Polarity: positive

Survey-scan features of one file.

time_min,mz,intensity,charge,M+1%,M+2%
3.93,1244.302,6.6e1,-,-,-
3.93,1886.381,4.6e1,-,-,-
3.93,545.036,4.2e1,-,-,-
3.93,1884.413,3.8e1,-,-,-
3.94,627.158,7.2e1,1,42,-
3.94,625.145,3.8e1,-,-,-
3.96,787.212,9.2e1,1,34,-
3.96,179.069,2.6e1,-,-,-
3.97,349.142,4.4e1,-,-,-
3.97,727.210,8.4e1,-,-,-
3.97,640.269,6.9e1,-,-,-
3.97,365.134,4.7e1,-,-,-
3.98,727.199,6.2e1,-,-,-
4.00,158.962,7.4e1,-,-,-
4.00,130.967,4.1e1,-,-,-
4.01,338.063,3.8e1,-,-,-
4.01,207.136,3.6e1,-,-,-
4.01,406.176,3.0e1,-,-,-
4.01,263.139,2.4e1,-,-,-
4.02,583.150,2.8e1,-,-,-
4.02,141.961,2.8e1,-,-,-
4.03,209.152,9.3e1,-,-,-
4.03,191.146,4.6e1,-,-,-
4.03,357.115,7.5e1,-,-,-
4.04,272.115,7.7e1,-,-,-
4.04,660.805,3.7e1,-,-,-
4.05,246.192,4.6e1,-,-,-
4.05,432.281,3.1e1,-,-,-
4.05,619.087,2.9e1,-,-,-
4.06,618.063,4.0e1,-,-,-
4.06,603.104,2.4e1,-,-,-
4.07,451.123,7.3e1,-,-,-
4.08,434.013,8.9e1,1,27,-
4.08,361.051,8.2e1,-,-,-
4.08,339.511,6.6e1,-,-,-
4.08,1037.185,5.8e1,-,-,-
4.09,434.020,8.0e1,-,-,-
4.09,304.167,5.3e1,-,-,-
4.11,322.173,8.1e1,-,-,-
4.11,840.086,5.4e1,-,-,-
4.11,1178.140,3.5e1,-,-,-
4.11,937.284,2.8e1,-,-,-
4.12,481.092,5.0e1,-,-,-
4.12,920.197,3.7e1,-,-,-
4.12,465.101,3.2e1,-,-,-
4.12,169.051,3.2e1,-,-,-
4.13,151.040,7.1e1,-,-,-
4.13,158.964,4.9e1,-,-,-
4.14,691.314,3.4e1,3,100,-
4.15,141.055,2.3e1,-,-,-
4.16,1747.367,6.3e1,-,-,-
4.16,619.068,4.6e1,-,-,-
4.16,957.145,2.8e1,1,61,-
4.17,592.112,6.1e1,-,-,-
4.17,445.112,5.3e1,-,-,-
4.17,584.113,2.3e1,2,52,-
4.19,563.208,7.6e1,1,48,-
4.19,130.968,3.6e1,-,-,-
4.19,181.049,9.8e1,-,-,-
4.19,579.165,3.3e1,-,-,-
4.19,558.253,2.1e1,-,-,-
4.19,625.169,2.1e1,-,-,-
4.21,113.965,3.9e1,-,-,-
4.22,177.056,3.1e1,-,-,-
4.23,634.217,9.4e1,-,-,-
4.23,177.050,3.2e1,-,-,-
4.24,481.251,2.7e1,-,-,-
4.25,463.114,2.7e1,-,-,-
4.26,168.069,4.9e1,-,-,-
4.28,1785.500,5.9e1,-,-,-
4.29,1837.407,8.2e1,-,-,-
4.29,1839.425,3.9e1,-,-,-
4.30,918.376,4.4e1,-,-,-
4.30,636.239,8.2e1,1,36,-
4.30,435.218,5.0e1,-,-,-
4.30,518.216,3.5e1,-,-,-
4.31,633.119,4.7e1,-,-,-
4.32,577.152,6.3e1,1,27,-
4.33,338.090,3.5e1,-,-,-
4.35,579.180,3.0e1,-,-,-
4.36,113.966,4.8e1,-,-,-
4.36,126.091,2.2e1,-,-,-
4.36,608.957,3.7e1,3,96,-
4.36,128.951,3.3e1,-,-,-
4.36,111.018,2.3e1,-,-,-
4.37,573.098,2.7e1,-,-,-
4.38,518.216,7.3e1,-,-,-
4.38,426.023,2.3e1,-,-,-
4.39,755.191,8.8e1,-,-,-
4.39,536.231,8.7e1,-,-,-
4.39,197.079,7.6e1,-,-,-
4.39,105.033,7.1e1,-,-,-
4.39,337.057,5.9e1,-,-,-
4.39,795.155,2.8e1,-,-,-
4.39,773.203,2.4e1,-,-,-
4.39,519.212,2.3e1,-,-,-
4.41,809.187,5.0e1,-,-,-
4.41,623.128,3.7e1,-,-,-
4.41,803.197,2.3e1,-,-,-
4.41,655.189,2.4e1,-,-,-
4.42,1875.523,5.6e1,-,-,-
4.42,1464.290,4.2e1,-,-,-
4.42,1466.305,2.9e1,-,-,-
4.43,819.197,8.4e1,-,-,-
4.43,1273.321,5.7e1,-,-,-
4.43,801.188,5.6e1,-,-,-
4.43,663.134,3.2e1,-,-,-
4.44,219.103,5.5e1,-,-,-
4.44,657.169,3.5e1,-,-,-
4.46,804.096,3.7e1,3,123,-
4.47,518.213,3.7e1,-,-,-
4.47,804.083,3.6e1,-,-,-
4.47,918.371,3.1e1,-,-,-
4.47,339.068,2.5e1,-,-,-
4.48,611.159,6.9e1,-,-,-
4.49,597.179,2.9e1,-,-,-
4.50,496.215,9.3e1,-,-,-
4.50,736.740,9.0e1,3,117,-
4.50,793.176,2.3e1,-,-,-
4.51,803.223,3.8e1,-,-,-
4.52,536.224,8.0e1,-,-,-
4.52,597.169,5.7e1,-,-,-
4.53,332.217,7.3e1,-,-,-
4.53,682.134,7.1e1,-,-,-
4.53,705.126,4.1e1,-,-,-
4.53,463.122,3.5e1,-,-,-
4.54,358.308,6.8e1,-,-,-
4.55,594.153,2.5e1,-,-,-
4.56,711.182,7.0e1,-,-,-
4.56,130.966,4.5e1,-,-,-
4.56,455.100,4.3e1,-,-,-
4.56,147.048,2.9e1,-,-,-
4.57,423.126,6.1e1,-,-,-
4.57,415.101,5.0e1,-,-,-
4.57,141.961,3.1e1,-,-,-
4.57,569.305,2.5e1,-,-,-
4.58,496.215,8.1e1,-,-,-
4.58,128.952,3.7e1,-,-,-
4.58,611.170,4.9e1,-,-,-
4.59,302.206,4.7e1,-,-,-
4.60,316.221,4.1e1,-,-,-
4.61,756.324,5.3e1,-,-,-
4.61,111.019,2.8e1,-,-,-
4.61,622.264,2.4e1,-,-,-
4.62,356.225,4.6e1,1,27,-
4.62,379.107,2.6e1,-,-,-
4.63,481.225,3.0e1,-,-,-
4.63,767.160,3.6e1,-,-,-
4.63,193.088,3.0e1,-,-,-
4.64,611.161,4.6e1,-,-,-
4.64,233.081,4.6e1,-,-,-
4.64,554.224,2.9e1,1,38,-
4.66,358.139,9.1e1,-,-,-
4.66,137.060,6.8e1,-,-,-
4.67,539.236,3.6e1,-,-,-
4.67,779.181,3.1e1,-,-,-
4.67,565.161,2.4e1,-,-,-
4.68,789.205,6.0e1,-,-,-
4.68,165.054,9.5e1,-,-,-
4.68,667.183,5.5e1,-,-,-
4.68,344.249,3.6e1,-,-,-
4.68,351.988,2.5e1,-,-,-
4.68,578.145,2.5e1,-,-,-
4.69,545.197,9.7e1,-,-,-
4.69,318.180,3.8e1,-,-,-
4.69,287.126,3.5e1,-,-,-
4.70,613.338,2.2e1,-,-,-
4.71,445.118,2.7e1,-,-,-
4.71,141.959,2.6e1,-,-,-
4.72,485.101,3.4e1,-,-,-
4.72,379.104,2.4e1,-,-,-
4.73,423.125,4.6e1,-,-,-
4.73,129.129,2.1e1,-,-,-
4.74,709.231,4.2e1,-,-,-
4.76,344.258,6.0e1,-,-,-
4.76,591.191,2.6e1,-,-,-
4.77,578.168,3.2e1,-,-,-
4.77,607.158,2.1e1,-,-,-
4.78,626.289,5.1e1,-,-,-
4.78,130.968,4.7e1,-,-,-
4.79,787.218,4.1e1,-,-,-
4.79,285.168,3.2e1,-,-,-
4.79,365.198,2.1e1,-,-,-
4.80,111.019,2.8e1,-,-,-
4.81,578.158,3.7e1,-,-,-
4.82,624.279,7.0e1,1,32,-
4.82,758.350,6.3e1,3,82,-
4.83,463.126,5.8e1,-,-,-
4.83,375.003,5.5e1,-,-,-
4.83,652.416,2.3e1,-,-,-
4.84,165.055,7.2e1,-,-,-
4.84,417.172,6.3e1,-,-,-
4.84,552.219,3.5e1,-,-,-
4.84,695.296,2.7e1,-,-,-
4.85,1602.445,6.9e1,-,-,-
4.85,815.201,4.2e1,-,-,-
4.85,833.224,3.7e1,-,-,-
4.85,1593.398,3.4e1,-,-,-
4.85,857.141,2.6e1,-,-,-
4.85,763.183,9.5e1,1,47,-
4.85,177.055,7.5e1,-,-,-
4.85,800.203,5.7e1,-,-,-
4.85,813.169,2.3e1,-,-,-
4.86,333.089,6.6e1,-,-,-
4.86,1294.337,4.7e1,-,-,-
4.86,1626.334,2.7e1,-,-,-
4.86,812.657,2.5e1,-,-,-
4.87,1511.403,9.6e1,1,86,-
4.87,1565.361,6.1e1,-,-,-
4.87,1534.362,2.9e1,-,-,-
4.87,782.665,2.5e1,2,79,-
4.88,1594.344,7.1e1,1,127,78
4.88,1563.390,5.1e1,-,-,-
4.88,649.078,3.0e1,-,-,-
4.88,413.063,2.3e1,-,-,-
4.89,770.193,6.4e1,-,-,-
4.89,785.184,4.4e1,-,-,-
4.89,787.214,3.4e1,-,-,-
4.89,914.113,2.4e1,-,-,-
4.90,827.127,3.2e1,-,-,-
4.90,648.085,2.9e1,-,-,-
4.90,625.167,6.2e1,-,-,-
4.91,641.181,3.5e1,-,-,-
4.91,626.280,2.7e1,-,-,-
4.91,663.302,2.3e1,-,-,-
4.92,463.121,7.7e1,-,-,-
4.92,449.173,3.9e1,-,-,-
4.93,597.291,3.4e1,-,-,-
4.94,743.213,4.4e1,-,-,-
4.94,851.250,4.2e1,-,-,-
4.94,321.060,4.1e1,-,-,-
4.94,141.957,2.9e1,-,-,-
4.94,225.076,2.5e1,-,-,-
4.95,207.067,6.8e1,-,-,-
4.95,433.077,4.3e1,-,-,-
4.95,186.959,2.4e1,-,-,-
4.95,706.315,2.1e1,-,-,-
4.96,579.171,7.6e1,1,34,-
4.97,355.118,8.1e1,-,-,-
4.98,182.191,7.7e1,-,-,-
4.98,624.272,5.7e1,-,-,-
4.98,401.149,5.1e1,-,-,-
4.98,725.090,2.6e1,-,-,-
4.99,693.160,6.0e1,-,-,-
4.99,976.304,3.3e1,-,-,-
5.00,700.183,8.2e1,-,-,-
5.00,624.285,5.6e1,-,-,-
5.00,625.177,4.9e1,-,-,-
5.00,534.205,3.6e1,-,-,-
5.00,694.181,2.4e1,-,-,-
5.00,336.187,2.1e1,-,-,-
5.01,356.124,2.4e1,-,-,-
5.01,189.088,3.8e1,-,-,-
5.01,819.373,2.9e1,-,-,-
5.02,437.144,4.3e1,-,-,-
5.03,515.190,7.0e1,-,-,-
5.03,209.152,6.3e1,-,-,-
5.03,734.143,2.7e1,-,-,-
5.04,661.170,8.7e1,-,-,-
5.04,534.214,4.9e1,-,-,-
5.04,371.203,3.6e1,-,-,-
5.04,545.195,3.1e1,-,-,-
5.05,493.137,6.1e1,-,-,-
5.05,642.187,6.1e1,-,-,-
5.06,331.081,5.7e1,-,-,-
5.06,186.959,3.5e1,-,-,-
5.07,341.131,3.3e1,-,-,-
5.07,516.297,2.7e1,-,-,-
5.07,689.208,4.3e1,-,-,-
5.11,127.038,2.7e1,-,-,-
5.12,763.196,5.2e1,-,-,-
5.12,163.062,3.2e1,-,-,-
5.12,552.258,7.1e1,1,26,-
5.12,307.104,4.6e1,-,-,-
5.13,763.183,5.1e1,-,-,-
5.13,351.073,4.4e1,-,-,-
5.13,358.270,3.1e1,-,-,-
5.15,393.195,7.9e1,-,-,-
5.15,133.102,3.1e1,-,-,-
5.17,158.962,9.3e1,-,-,-
5.17,793.200,7.7e1,-,-,-
5.18,799.171,7.9e1,1,51,-
5.18,655.185,6.3e1,-,-,-
5.18,111.018,3.8e1,-,-,-
5.18,824.134,2.6e1,-,-,-
5.18,641.207,2.2e1,-,-,-
5.18,1008.753,2.1e1,-,-,-
5.19,336.181,2.6e1,-,-,-
5.21,503.185,6.6e1,-,-,-
5.21,786.717,2.8e1,-,-,-
5.21,315.235,2.4e1,-,-,-
5.22,357.133,6.0e1,-,-,-
5.22,550.240,4.8e1,-,-,-
5.23,209.153,8.7e1,1,19,-
5.23,786.204,3.5e1,-,-,-
5.23,327.123,2.8e1,-,-,-
5.23,449.106,2.6e1,-,-,-
5.23,802.252,2.4e1,-,-,-
5.23,263.973,5.5e1,-,-,-
5.23,247.979,2.8e1,-,-,-
5.23,509.134,2.2e1,-,-,-
5.24,393.191,7.1e1,-,-,-
5.24,105.034,5.7e1,-,-,-
5.24,401.155,5.6e1,-,-,-
5.24,123.045,5.4e1,-,-,-
5.24,778.268,3.7e1,-,-,-
5.24,261.038,3.1e1,-,-,-
5.26,891.188,6.0e1,-,-,-
5.26,858.184,4.5e1,-,-,-
5.27,1351.315,3.0e1,1,107,-
5.29,741.207,3.7e1,-,-,-
5.29,1478.383,3.5e1,-,-,-
5.29,1499.362,4.2e1,-,-,-
5.29,1970.523,3.8e1,-,-,-
5.30,1530.311,5.8e1,1,147,-
5.30,1241.402,5.5e1,-,-,-
5.30,1017.235,3.9e1,-,-,-
5.30,509.126,3.6e1,-,-,-
5.30,330.075,3.1e1,-,-,-
5.30,713.249,2.8e1,-,-,-
5.31,588.076,7.4e1,-,-,-
5.31,689.204,4.8e1,-,-,-
5.31,525.124,4.8e1,-,-,-
5.31,515.117,3.1e1,-,-,-
5.32,955.243,7.8e1,-,-,-
5.33,215.183,8.3e1,-,-,-
5.33,211.092,2.3e1,-,-,-
5.34,799.168,4.5e1,-,-,-
5.34,801.218,3.6e1,-,-,-
5.35,191.145,9.3e1,-,-,-
5.35,133.102,7.9e1,-,-,-
5.35,763.377,3.5e1,-,-,-
5.35,424.108,3.0e1,-,-,-
5.35,846.211,2.8e1,-,-,-
5.35,948.458,2.2e1,-,-,-
5.36,149.133,4.5e1,-,-,-
5.36,209.153,2.5e1,-,-,-
5.36,994.301,2.4e1,-,-,-
5.37,993.275,3.5e1,-,-,-
5.38,431.170,4.2e1,-,-,-
5.38,223.135,3.0e1,-,-,-
5.40,835.266,8.9e1,-,-,-
5.40,449.108,3.3e1,-,-,-
5.40,867.270,3.0e1,1,50,-
5.40,185.115,2.4e1,-,-,-
5.41,741.228,3.9e1,-,-,-
5.41,347.074,3.7e1,-,-,-
5.42,141.958,2.9e1,-,-,-
5.43,721.061,7.6e1,1,41,-
5.43,521.234,3.4e1,-,-,-
5.45,261.072,5.6e1,-,-,-
5.45,186.959,2.6e1,-,-,-
5.45,149.024,2.4e1,-,-,-
5.47,771.234,5.9e1,-,-,-
5.47,392.256,3.6e1,-,-,-
5.48,509.143,4.2e1,-,-,-
5.49,141.963,2.9e1,-,-,-
5.50,130.967,4.7e1,-,-,-
5.50,834.244,4.1e1,-,-,-
5.50,805.258,2.7e1,-,-,-
5.51,829.210,3.6e1,-,-,-
5.51,479.121,2.5e1,-,-,-
5.51,741.223,2.4e1,-,-,-
5.51,773.255,7.6e1,-,-,-
5.51,740.256,3.5e1,-,-,-
5.51,401.154,3.5e1,-,-,-
5.52,963.274,6.3e1,-,-,-
5.52,332.088,3.1e1,-,-,-
5.53,771.218,6.6e1,1,53,-
5.53,649.259,3.1e1,-,-,-
5.53,1181.332,2.6e1,-,-,-
5.53,721.191,2.1e1,-,-,-
5.54,714.210,6.3e1,-,-,-
5.54,823.218,2.4e1,-,-,-
5.55,671.201,6.6e1,-,-,-
5.55,715.206,5.1e1,-,-,-
5.56,755.202,2.2e1,-,-,-
5.56,715.189,7.0e1,-,-,-
5.57,835.273,5.5e1,1,52,-
5.57,742.261,4.5e1,-,-,-
5.57,713.235,4.2e1,-,-,-
5.57,613.306,2.8e1,-,-,-
5.58,635.287,8.2e1,-,-,-
5.58,666.219,5.5e1,-,-,-
5.59,271.189,6.8e1,-,-,-
5.60,625.164,2.1e1,-,-,-
5.61,431.172,3.7e1,-,-,-
5.62,186.960,2.9e1,-,-,-
5.62,401.155,2.3e1,-,-,-
5.64,491.114,3.3e1,-,-,-
5.65,599.304,6.3e1,1,48,-
5.66,563.284,4.5e1,-,-,-
5.66,128.952,4.3e1,-,-,-
5.67,766.287,3.8e1,-,-,-
5.67,744.236,2.1e1,-,-,-
5.67,551.139,3.2e1,-,-,-
5.70,741.209,5.4e1,-,-,-
5.70,186.955,2.4e1,-,-,-
5.71,739.192,8.9e1,-,-,-
5.71,431.188,5.8e1,-,-,-
